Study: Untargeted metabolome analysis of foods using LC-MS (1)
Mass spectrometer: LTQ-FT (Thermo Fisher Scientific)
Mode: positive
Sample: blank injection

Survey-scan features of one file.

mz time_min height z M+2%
392.287 52.19 3.6e3 - -
198.185 52.22 3.0e3 - -
690.481 52.31 6.1e3 - -
613.758 52.31 3.7e3 - -
1380.912 52.31 3.4e3 - -
841.121 52.31 3.1e3 - -
613.764 52.40 5.9e3 - -
552.390 52.40 4.1e3 - -
394.567 52.40 2.9e3 - -
249.206 52.48 3.3e3 - -
394.575 52.48 2.9e3 - -
789.152 52.54 4.5e3 - -
424.937 52.54 3.6e3 - -
613.772 52.60 6.0e3 - -
394.571 52.60 3.6e3 - -
424.921 52.60 3.4e3 - -
460.333 52.60 2.6e3 - -
789.133 52.63 5.1e3 - -
392.287 52.63 4.1e3 - -
613.756 52.69 5.9e3 - -
552.379 52.69 3.4e3 - -
424.910 52.69 2.8e3 - -
789.117 52.78 4.5e3 - -
552.394 52.78 4.3e3 - -
394.567 52.78 3.1e3 - -
394.579 52.87 3.2e3 - -
789.150 52.90 4.4e3 - -
552.413 52.90 3.6e3 - -
394.560 52.93 3.2e3 - -
392.288 52.96 3.3e3 - -
502.168 52.96 2.6e3 - -
1380.945 53.02 3.3e3 - -
920.652 53.02 2.7e3 - -
424.930 53.08 2.9e3 - -
789.116 53.17 4.7e3 - -
1380.910 53.17 3.4e3 - -
920.629 53.17 2.9e3 - -
690.473 53.20 5.4e3 - -
613.756 53.20 5.4e3 - -
394.561 53.20 2.7e3 - -
613.744 53.23 5.3e3 - -
690.459 53.23 5.3e3 - -
789.099 53.23 4.2e3 - -
552.373 53.23 3.4e3 - -
424.906 53.23 2.6e3 - -
1380.946 53.36 3.6e3 - -
394.568 53.42 4.0e3 - -
424.919 53.42 3.6e3 - -
460.327 53.42 2.7e3 - -
266.232 53.42 2.6e3 - -
552.397 53.52 4.5e3 - -
424.925 53.52 3.4e3 - -
394.574 53.52 3.1e3 - -
392.287 53.64 4.0e3 - -
613.754 53.68 5.3e3 - -
552.381 53.68 3.3e3 - -
394.562 53.68 2.9e3 - -
520.336 53.68 2.7e3 - -
789.114 53.71 4.7e3 - -
520.462 53.71 2.6e3 - -
424.924 53.80 3.5e3 - -
920.647 53.80 2.8e3 - -
460.332 53.80 2.7e3 - -
482.099 53.80 2.5e3 - -
424.914 53.86 3.2e3 - -
198.185 53.89 2.5e3 - -
392.287 54.05 3.6e3 - -
394.579 54.05 3.5e3 - -
552.415 54.05 2.6e3 - -
552.407 54.09 4.2e3 - -
613.779 54.12 6.2e3 - -
789.140 54.12 4.9e3 - -
424.928 54.12 3.3e3 - -
920.658 54.12 2.6e3 - -
1104.780 54.12 2.6e3 - -
613.754 54.28 4.5e3 - -
613.764 54.31 5.9e3 - -
789.111 54.31 4.5e3 - -
552.389 54.31 4.1e3 - -
424.917 54.31 3.1e3 - -
325.210 54.31 2.5e3 - -
613.785 54.41 6.0e3 - -
394.580 54.41 3.5e3 - -
424.932 54.41 3.4e3 - -
460.337 54.41 2.6e3 - -
1104.779 54.41 2.5e3 - -
789.127 54.47 3.7e3 - -
424.925 54.47 2.7e3 - -
249.206 54.54 3.3e3 - -
424.936 54.58 3.4e3 - -
394.572 54.58 3.0e3 - -
789.156 54.61 4.6e3 - -
552.417 54.61 3.9e3 - -
394.586 54.61 3.2e3 - -
392.287 54.65 3.9e3 - -
552.407 54.65 3.1e3 - -
920.658 54.68 2.6e3 - -
1380.956 54.72 3.5e3 - -
394.578 54.81 3.9e3 - -
502.183 54.81 2.9e3 - -
